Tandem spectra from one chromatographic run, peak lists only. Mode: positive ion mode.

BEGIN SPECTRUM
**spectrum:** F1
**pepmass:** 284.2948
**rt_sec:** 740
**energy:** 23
m/z	rel. int.
284.295	100.0
END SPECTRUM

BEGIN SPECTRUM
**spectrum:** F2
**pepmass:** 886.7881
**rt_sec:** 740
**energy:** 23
m/z	rel. int.
594.550	0.5
604.533	1.6
616.531	2.2
618.548	1.8
886.788	100.0
END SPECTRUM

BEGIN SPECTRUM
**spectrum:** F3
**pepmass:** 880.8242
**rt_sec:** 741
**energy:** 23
m/z	rel. int.
251.237	3.1
567.527	5.8
568.534	8.7
577.518	3.8
578.520	6.6
579.526	21.5
580.529	30.4
581.542	58.8
582.550	83.6
591.528	9.5
592.532	16.5
593.542	70.2
594.549	100.0
595.558	58.0
596.565	87.3
599.499	6.0
605.540	5.5
606.544	7.8
607.556	9.2
608.566	9.3
611.500	4.6
613.516	3.1
END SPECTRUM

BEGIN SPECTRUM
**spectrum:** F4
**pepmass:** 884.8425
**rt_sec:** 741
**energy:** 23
m/z	rel. int.
174.926	4.3
184.186	4.4
251.237	4.4
519.351	4.4
570.542	8.4
571.541	5.7
581.535	7.7
582.547	19.4
583.552	49.5
584.556	94.7
585.560	57.0
594.548	9.1
595.553	45.4
596.558	83.3
597.563	100.0
598.571	79.5
599.576	59.2
600.506	5.6
601.512	4.7
610.568	9.8
611.579	9.5
614.515	4.7
END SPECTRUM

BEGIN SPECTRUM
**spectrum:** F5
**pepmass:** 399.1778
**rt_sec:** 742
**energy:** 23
m/z	rel. int.
57.070	0.7
78.947	0.6
116.107	1.4
127.112	0.6
134.117	1.6
220.201	0.6
224.186	0.6
303.042	0.5
380.353	0.9
381.356	0.9
399.178	100.0
END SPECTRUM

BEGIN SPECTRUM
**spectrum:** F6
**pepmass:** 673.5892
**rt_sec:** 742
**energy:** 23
m/z	rel. int.
142.858	9.3
159.800	8.2
185.185	7.5
305.245	74.1
306.248	100.0
307.252	33.7
371.358	8.4
485.096	7.9
587.075	7.5
663.656	7.7
END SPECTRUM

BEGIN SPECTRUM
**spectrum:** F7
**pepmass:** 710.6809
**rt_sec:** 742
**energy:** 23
m/z	rel. int.
80.892	74.4
232.919	100.0
427.661	83.6
432.107	81.8
638.798	94.1
END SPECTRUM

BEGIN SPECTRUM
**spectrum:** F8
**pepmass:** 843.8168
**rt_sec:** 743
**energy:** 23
m/z	rel. int.
542.520	4.9
551.502	2.5
556.534	100.0
557.538	5.0
565.518	2.7
570.550	95.2
571.553	4.1
573.485	6.2
584.566	18.6
587.500	6.4
598.581	3.8
END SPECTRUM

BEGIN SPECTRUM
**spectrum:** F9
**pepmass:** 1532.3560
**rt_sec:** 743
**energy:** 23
m/z	rel. int.
170.176	2.7
371.742	2.7
406.529	2.8
881.755	76.9
882.759	100.0
883.764	4.1
985.609	3.6
END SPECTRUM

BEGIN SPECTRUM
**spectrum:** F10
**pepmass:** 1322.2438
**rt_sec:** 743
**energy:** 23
m/z	rel. int.
151.917	12.9
170.821	14.5
369.353	86.3
370.355	100.0
371.359	40.2
581.302	13.4
766.709	14.7
END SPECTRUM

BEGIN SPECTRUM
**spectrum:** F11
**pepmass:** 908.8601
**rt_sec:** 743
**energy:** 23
m/z	rel. int.
102.128	8.5
265.252	2.0
580.536	7.4
581.538	5.6
594.549	23.8
595.553	50.1
603.533	2.1
608.566	50.4
609.569	100.0
621.572	2.8
622.581	27.7
623.584	63.5
625.516	4.9
626.518	9.8
637.601	3.3
891.823	2.9
END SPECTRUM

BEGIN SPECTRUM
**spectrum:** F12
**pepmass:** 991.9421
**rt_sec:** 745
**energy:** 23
m/z	rel. int.
156.884	17.1
289.834	16.7
381.346	17.2
739.648	18.9
907.772	100.0
END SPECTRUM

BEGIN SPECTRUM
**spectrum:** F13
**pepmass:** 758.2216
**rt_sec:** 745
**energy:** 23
m/z	rel. int.
90.940	5.0
91.058	6.1
107.967	8.1
149.045	15.6
167.056	13.2
184.074	26.2
221.085	16.7
225.043	14.5
239.094	21.8
239.956	4.8
257.965	4.7
281.051	49.0
295.103	9.3
299.062	100.0
341.018	19.5
355.070	50.5
359.028	41.7
369.120	5.0
415.037	47.7
429.089	81.2
503.107	63.0
758.221	9.2
END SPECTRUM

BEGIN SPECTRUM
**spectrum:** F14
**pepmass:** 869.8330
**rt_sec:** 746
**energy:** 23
m/z	rel. int.
570.550	17.9
582.550	100.0
583.554	4.7
584.566	33.3
596.566	18.3
END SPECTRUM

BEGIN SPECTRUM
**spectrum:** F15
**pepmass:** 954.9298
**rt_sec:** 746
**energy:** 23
m/z	rel. int.
102.128	100.0
103.131	12.3
869.753	5.5
886.788	3.2
END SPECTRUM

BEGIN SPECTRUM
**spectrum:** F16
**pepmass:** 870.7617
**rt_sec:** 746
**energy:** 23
m/z	rel. int.
570.550	7.4
571.553	10.9
582.550	55.3
583.553	80.6
584.565	19.8
585.569	26.9
596.565	7.4
597.569	11.7
600.505	2.7
870.760	100.0
END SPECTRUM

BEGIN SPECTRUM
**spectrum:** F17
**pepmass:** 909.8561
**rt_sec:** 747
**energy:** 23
m/z	rel. int.
581.535	8.0
582.545	8.1
583.551	7.6
584.554	11.5
594.548	14.9
595.553	58.5
596.558	69.4
597.569	16.1
598.571	8.9
608.566	21.2
609.568	90.1
610.573	100.0
612.501	8.7
621.569	22.8
622.578	37.9
623.584	63.7
624.588	67.5
625.514	8.6
626.517	18.1
627.522	32.1
END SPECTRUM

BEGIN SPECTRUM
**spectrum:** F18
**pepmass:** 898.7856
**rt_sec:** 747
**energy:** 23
m/z	rel. int.
122.039	2.7
146.876	2.6
263.237	3.2
264.269	7.4
337.132	3.1
552.294	2.8
582.617	3.5
597.490	4.1
599.503	72.4
600.506	10.6
601.518	100.0
602.523	4.7
603.533	12.4
660.464	3.1
881.756	7.7
898.792	52.9
END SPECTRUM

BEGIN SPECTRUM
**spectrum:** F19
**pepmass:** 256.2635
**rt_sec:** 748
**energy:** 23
m/z	rel. int.
256.263	100.0
END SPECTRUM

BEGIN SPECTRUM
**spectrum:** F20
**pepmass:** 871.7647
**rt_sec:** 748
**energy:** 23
m/z	rel. int.
570.548	2.3
571.554	4.3
572.556	5.5
582.550	13.9
583.553	43.3
584.557	37.5
585.569	15.2
586.572	12.4
596.566	2.4
597.569	6.8
598.572	5.6
600.504	1.5
601.510	2.4
871.764	100.0
END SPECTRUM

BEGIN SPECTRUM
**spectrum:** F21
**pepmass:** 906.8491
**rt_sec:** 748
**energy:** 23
m/z	rel. int.
102.128	12.1
344.319	8.2
355.070	19.5
429.089	9.7
582.548	18.5
591.530	7.5
593.540	31.7
594.550	70.4
595.558	11.0
596.565	29.4
603.530	18.2
604.539	13.8
605.543	30.7
606.546	47.8
607.554	49.5
608.565	100.0
618.551	7.3
619.554	19.8
620.564	49.4
621.576	27.8
622.581	71.0
625.515	39.6
END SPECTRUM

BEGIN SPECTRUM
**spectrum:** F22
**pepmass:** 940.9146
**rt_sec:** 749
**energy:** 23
m/z	rel. int.
250.996	9.5
265.188	9.4
381.360	8.6
589.514	16.8
601.521	16.2
603.533	62.9
615.530	12.6
617.553	12.4
627.533	27.4
629.550	28.3
641.549	100.0
643.569	12.3
655.564	59.8
814.096	8.6
872.767	26.6
882.756	11.8
END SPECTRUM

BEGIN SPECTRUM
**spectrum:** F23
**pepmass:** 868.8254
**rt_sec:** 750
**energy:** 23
m/z	rel. int.
567.524	2.5
568.532	7.1
569.540	7.1
570.548	11.8
577.520	2.8
578.520	4.0
579.526	9.9
580.531	21.1
581.542	67.3
582.550	100.0
583.557	24.0
584.566	34.0
587.503	2.2
593.539	2.1
594.547	4.6
595.558	10.1
596.565	8.6
599.500	10.6
613.514	2.6
END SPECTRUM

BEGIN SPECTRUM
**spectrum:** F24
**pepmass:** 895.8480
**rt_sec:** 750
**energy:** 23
m/z	rel. int.
568.535	4.5
582.550	39.2
594.549	5.8
596.566	100.0
597.569	4.9
599.502	4.2
608.566	77.6
609.572	3.2
610.582	34.4
613.520	3.3
622.581	9.2
END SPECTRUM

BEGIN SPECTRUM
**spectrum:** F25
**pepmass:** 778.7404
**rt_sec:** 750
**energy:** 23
m/z	rel. int.
168.962	26.2
184.073	100.0
283.262	46.6
346.196	22.9
377.003	21.0
377.426	21.6
468.755	21.8
494.494	27.0
522.523	40.1
558.789	21.5
696.451	24.5
END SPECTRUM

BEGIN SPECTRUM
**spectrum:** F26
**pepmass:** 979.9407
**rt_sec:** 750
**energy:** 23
m/z	rel. int.
102.128	100.0
END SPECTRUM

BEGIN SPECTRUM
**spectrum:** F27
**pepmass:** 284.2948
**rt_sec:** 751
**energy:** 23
m/z	rel. int.
284.295	100.0
END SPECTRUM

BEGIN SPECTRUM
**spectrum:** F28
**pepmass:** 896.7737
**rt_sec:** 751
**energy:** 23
m/z	rel. int.
95.086	1.1
265.252	1.1
569.538	1.3
582.550	10.7
583.553	16.8
594.551	1.5
595.552	2.6
596.566	24.9
597.569	41.5
599.503	9.4
601.518	1.0
608.566	19.3
609.569	34.1
610.581	9.2
611.585	14.9
614.521	1.8
622.581	1.4
623.584	3.1
626.519	1.3
896.776	100.0
END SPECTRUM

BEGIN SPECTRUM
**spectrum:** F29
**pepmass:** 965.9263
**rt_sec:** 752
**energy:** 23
m/z	rel. int.
102.128	72.9
146.131	15.2
167.169	13.1
191.979	13.5
255.196	18.9
458.173	15.1
787.959	15.0
797.131	14.4
897.781	100.0
907.775	40.3
END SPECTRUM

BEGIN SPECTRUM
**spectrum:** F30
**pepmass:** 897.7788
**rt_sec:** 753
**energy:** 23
m/z	rel. int.
582.549	3.4
583.553	9.3
584.556	7.5
595.555	2.1
596.564	8.3
597.569	20.8
598.572	20.0
599.503	2.8
600.507	5.5
601.514	1.7
608.566	4.7
609.569	19.0
610.573	17.6
611.585	8.5
612.588	7.7
614.521	1.0
615.521	1.1
623.585	1.1
624.589	1.4
626.520	0.9
627.525	0.9
897.780	100.0
END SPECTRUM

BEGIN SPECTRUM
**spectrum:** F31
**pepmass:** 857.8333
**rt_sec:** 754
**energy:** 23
m/z	rel. int.
565.519	2.2
570.550	100.0
571.553	2.9
584.565	38.4
587.501	6.4
601.516	3.0
END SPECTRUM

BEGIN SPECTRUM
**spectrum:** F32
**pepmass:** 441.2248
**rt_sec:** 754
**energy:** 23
m/z	rel. int.
102.984	0.9
127.994	0.9
150.851	0.8
272.921	0.8
441.224	100.0
END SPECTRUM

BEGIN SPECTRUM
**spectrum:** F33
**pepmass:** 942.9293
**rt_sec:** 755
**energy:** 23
m/z	rel. int.
102.128	100.0
103.131	10.1
629.546	2.4
643.554	2.3
655.559	2.3
857.756	23.0
858.758	7.1
874.792	2.1
END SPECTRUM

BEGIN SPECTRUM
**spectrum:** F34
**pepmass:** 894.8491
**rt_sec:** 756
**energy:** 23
m/z	rel. int.
95.085	6.4
579.527	8.2
580.531	11.8
581.540	33.7
582.549	52.7
593.541	20.7
594.546	31.6
595.556	52.8
596.565	76.3
597.488	28.0
598.491	5.6
599.502	18.8
605.545	11.2
606.545	17.2
607.558	65.8
608.565	100.0
609.571	40.5
610.580	56.9
613.517	12.3
621.404	5.4
625.516	14.1
830.050	5.9
END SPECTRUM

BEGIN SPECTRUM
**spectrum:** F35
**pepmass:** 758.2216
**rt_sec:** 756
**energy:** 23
m/z	rel. int.
134.936	3.5
149.045	13.6
167.056	4.8
184.074	14.1
221.084	14.6
225.043	7.0
239.095	16.1
281.051	40.7
295.104	11.5
299.062	100.0
313.047	3.6
341.019	11.7
355.070	38.2
359.028	34.1
415.037	44.1
415.070	5.5
429.088	59.3
503.108	49.5
504.110	3.7
556.560	4.0
591.266	3.5
758.222	5.7
END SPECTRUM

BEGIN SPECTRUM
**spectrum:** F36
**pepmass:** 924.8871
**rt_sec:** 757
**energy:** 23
m/z	rel. int.
170.919	6.8
319.668	7.8
594.212	7.3
610.569	10.0
624.587	16.1
638.599	8.7
839.747	11.4
857.756	100.0
894.961	9.0
END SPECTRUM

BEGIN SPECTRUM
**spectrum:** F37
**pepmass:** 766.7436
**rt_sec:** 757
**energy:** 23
m/z	rel. int.
102.128	34.0
178.052	12.2
184.073	100.0
389.435	12.4
557.641	13.1
582.551	29.1
588.471	13.3
737.368	13.3
END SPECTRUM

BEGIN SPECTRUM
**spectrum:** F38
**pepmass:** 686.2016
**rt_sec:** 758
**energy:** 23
m/z	rel. int.
73.047	8.9
101.919	6.1
221.085	8.5
239.095	10.4
299.062	6.3
301.060	6.3
341.017	7.5
343.015	13.6
355.070	36.0
356.071	21.3
357.067	37.6
359.028	30.3
360.027	6.6
361.026	21.7
429.089	43.4
430.089	39.6
431.087	100.0
470.074	5.9
686.203	20.8
END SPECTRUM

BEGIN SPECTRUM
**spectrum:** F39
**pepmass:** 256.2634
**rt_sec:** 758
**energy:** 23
m/z	rel. int.
256.263	100.0
END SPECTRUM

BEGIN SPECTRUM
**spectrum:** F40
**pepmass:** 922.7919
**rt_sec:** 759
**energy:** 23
m/z	rel. int.
102.128	2.2
580.532	0.8
581.536	1.3
582.549	1.1
583.554	1.6
594.550	2.9
595.551	2.3
596.564	1.8
597.568	1.2
608.565	8.3
609.569	13.3
610.578	1.1
611.580	0.9
622.580	11.4
623.584	16.7
626.521	0.7
634.580	2.4
635.585	3.9
636.597	5.9
637.601	10.6
640.536	1.7
922.792	100.0
END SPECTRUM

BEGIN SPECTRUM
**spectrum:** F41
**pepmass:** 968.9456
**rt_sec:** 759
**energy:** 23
m/z	rel. int.
102.128	100.0
103.131	10.9
259.242	6.0
647.500	2.7
883.772	9.5
884.773	2.7
END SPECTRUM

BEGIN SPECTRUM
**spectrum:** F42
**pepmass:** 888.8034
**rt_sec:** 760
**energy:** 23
m/z	rel. int.
589.516	0.6
596.566	1.2
604.527	0.5
606.547	1.4
618.546	3.8
888.803	100.0
END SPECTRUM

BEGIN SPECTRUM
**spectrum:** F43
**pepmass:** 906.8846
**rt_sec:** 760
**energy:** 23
m/z	rel. int.
102.128	100.0
355.070	4.5
429.090	3.4
584.566	3.2
605.546	3.0
606.552	4.2
607.558	3.8
620.567	2.4
END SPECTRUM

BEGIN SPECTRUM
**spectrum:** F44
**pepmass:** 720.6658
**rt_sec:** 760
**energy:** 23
m/z	rel. int.
77.825	74.1
105.532	97.0
127.447	86.5
128.640	81.8
184.073	90.5
260.813	91.7
309.259	80.2
408.535	100.0
END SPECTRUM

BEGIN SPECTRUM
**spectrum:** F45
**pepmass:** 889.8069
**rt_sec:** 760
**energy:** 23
m/z	rel. int.
577.518	1.5
579.533	0.8
591.529	1.6
603.534	3.5
604.537	0.7
605.549	2.4
607.551	0.8
618.547	1.1
619.552	3.0
889.807	100.0
END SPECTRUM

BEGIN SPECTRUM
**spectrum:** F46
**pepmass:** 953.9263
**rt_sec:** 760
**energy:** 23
m/z	rel. int.
102.128	25.1
107.966	7.3
172.930	7.3
179.074	7.6
210.164	7.8
228.806	7.8
369.269	8.3
444.087	7.9
655.565	32.1
797.606	8.0
885.781	100.0
886.789	10.3
945.838	8.2
END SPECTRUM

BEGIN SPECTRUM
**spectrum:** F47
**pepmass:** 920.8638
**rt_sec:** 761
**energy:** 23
m/z	rel. int.
102.128	42.9
212.905	24.4
226.941	23.2
437.213	27.1
531.502	31.9
569.520	26.2
605.541	32.4
606.542	38.5
607.561	34.7
608.565	97.5
610.581	38.3
620.564	49.4
621.572	80.7
622.582	100.0
633.574	32.8
634.582	75.5
635.587	36.7
636.598	54.1
760.191	26.6
END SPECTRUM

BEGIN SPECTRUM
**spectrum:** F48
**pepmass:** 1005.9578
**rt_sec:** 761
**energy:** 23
m/z	rel. int.
118.959	68.3
138.929	67.7
354.791	82.0
476.041	74.1
885.782	100.0
887.030	89.8
921.784	86.1
END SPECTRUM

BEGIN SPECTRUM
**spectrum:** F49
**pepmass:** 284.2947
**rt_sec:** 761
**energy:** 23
m/z	rel. int.
284.295	100.0
END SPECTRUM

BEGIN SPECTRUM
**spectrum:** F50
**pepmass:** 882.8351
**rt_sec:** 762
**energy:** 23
m/z	rel. int.
570.548	2.6
579.532	6.7
580.533	4.2
581.542	9.8
582.547	14.3
583.557	18.8
584.566	40.2
591.533	2.7
592.536	3.4
593.542	11.8
594.546	18.6
595.557	52.3
596.566	100.0
597.571	4.4
598.580	5.4
599.499	3.5
601.515	5.8
608.559	4.9
609.572	5.0
610.581	6.6
613.517	12.5
627.532	3.5
END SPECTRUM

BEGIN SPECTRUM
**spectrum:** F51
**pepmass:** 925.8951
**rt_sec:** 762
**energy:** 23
m/z	rel. int.
143.893	68.7
334.117	62.0
341.072	58.4
533.141	59.0
857.759	100.0
907.585	72.5
END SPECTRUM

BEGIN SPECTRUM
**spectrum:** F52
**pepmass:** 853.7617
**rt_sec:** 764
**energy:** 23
m/z	rel. int.
551.504	1.1
552.507	1.3
565.518	5.4
566.522	10.6
579.534	3.9
580.538	6.2
853.762	100.0
END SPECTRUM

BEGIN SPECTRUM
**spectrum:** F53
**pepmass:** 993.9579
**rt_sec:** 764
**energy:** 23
m/z	rel. int.
269.997	40.3
278.106	46.6
285.779	40.1
573.232	42.8
909.788	100.0
END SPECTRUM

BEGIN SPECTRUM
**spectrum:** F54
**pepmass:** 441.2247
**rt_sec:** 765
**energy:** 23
m/z	rel. int.
89.916	0.7
199.101	0.7
202.065	1.0
441.225	100.0
END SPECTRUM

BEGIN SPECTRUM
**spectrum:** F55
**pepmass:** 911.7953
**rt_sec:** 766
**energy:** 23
m/z	rel. int.
583.551	1.2
584.557	1.1
594.550	0.7
595.553	0.8
596.565	3.2
597.570	8.3
598.573	6.1
608.565	0.9
609.570	1.6
610.580	3.9
611.585	8.3
612.588	6.6
622.580	3.0
623.585	8.0
624.589	6.6
625.602	2.6
626.603	2.1
627.529	1.1
628.534	0.6
629.540	1.3
853.759	1.3
911.796	100.0
END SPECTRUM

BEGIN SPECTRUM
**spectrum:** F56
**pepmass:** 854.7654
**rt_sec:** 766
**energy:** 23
m/z	rel. int.
292.221	0.6
564.540	0.8
566.524	1.7
567.526	1.5
580.536	1.3
581.541	2.1
854.765	100.0
END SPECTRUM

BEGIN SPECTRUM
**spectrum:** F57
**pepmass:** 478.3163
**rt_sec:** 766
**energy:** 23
m/z	rel. int.
51.034	85.9
55.050	73.8
59.891	90.8
71.090	100.0
76.098	76.9
76.957	76.2
166.858	78.5
231.196	81.1
END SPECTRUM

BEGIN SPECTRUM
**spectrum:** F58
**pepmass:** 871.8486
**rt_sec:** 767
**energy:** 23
m/z	rel. int.
570.550	5.5
579.535	2.3
584.565	100.0
585.569	3.9
598.581	4.2
601.516	7.5
END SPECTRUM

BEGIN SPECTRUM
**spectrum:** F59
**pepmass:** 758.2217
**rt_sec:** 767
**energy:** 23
m/z	rel. int.
149.045	10.7
167.056	9.6
184.074	15.5
221.084	19.1
225.043	10.1
239.095	17.5
281.051	35.6
295.103	6.2
299.062	100.0
341.018	15.2
341.109	5.8
355.070	51.0
359.028	33.8
369.123	6.6
404.414	4.8
415.037	41.7
416.037	4.6
429.088	58.7
489.049	4.4
503.108	52.7
744.698	4.1
758.223	10.5
END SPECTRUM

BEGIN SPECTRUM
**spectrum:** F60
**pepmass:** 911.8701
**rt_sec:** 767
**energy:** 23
m/z	rel. int.
583.553	11.3
595.553	10.4
596.564	30.5
597.569	74.6
598.571	82.8
609.570	14.5
610.583	38.5
611.585	85.7
612.589	82.2
614.518	8.6
622.583	39.6
623.584	86.9
624.588	100.0
625.602	32.2
626.514	7.7
626.603	23.0
628.536	17.9
629.537	9.9
637.604	12.0
640.535	10.4
641.538	10.9
853.753	10.3
END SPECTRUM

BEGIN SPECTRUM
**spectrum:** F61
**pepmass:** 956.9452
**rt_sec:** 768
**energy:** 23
m/z	rel. int.
102.128	100.0
103.131	8.3
871.772	19.6
872.777	4.7
END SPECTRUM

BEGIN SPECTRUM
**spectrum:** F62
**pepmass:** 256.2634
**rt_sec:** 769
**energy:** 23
m/z	rel. int.
256.186	1.0
256.263	100.0
END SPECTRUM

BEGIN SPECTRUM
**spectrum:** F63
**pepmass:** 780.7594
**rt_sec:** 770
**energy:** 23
m/z	rel. int.
102.128	24.6
117.899	29.5
174.000	22.6
184.074	100.0
240.885	24.4
268.035	23.9
596.566	25.0
END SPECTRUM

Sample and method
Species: Homo sapiens
Mass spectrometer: Thermo Orbitrap Exploris 240
Preparation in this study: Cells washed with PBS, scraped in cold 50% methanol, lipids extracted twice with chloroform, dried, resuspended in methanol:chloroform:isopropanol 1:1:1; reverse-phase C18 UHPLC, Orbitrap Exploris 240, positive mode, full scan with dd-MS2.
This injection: material: cultured fibroblast cells; treatment: HCMV infection (TB40/E-GFP); strain: HFF-hTERT fibroblasts; time: 72 hours post infection
Title: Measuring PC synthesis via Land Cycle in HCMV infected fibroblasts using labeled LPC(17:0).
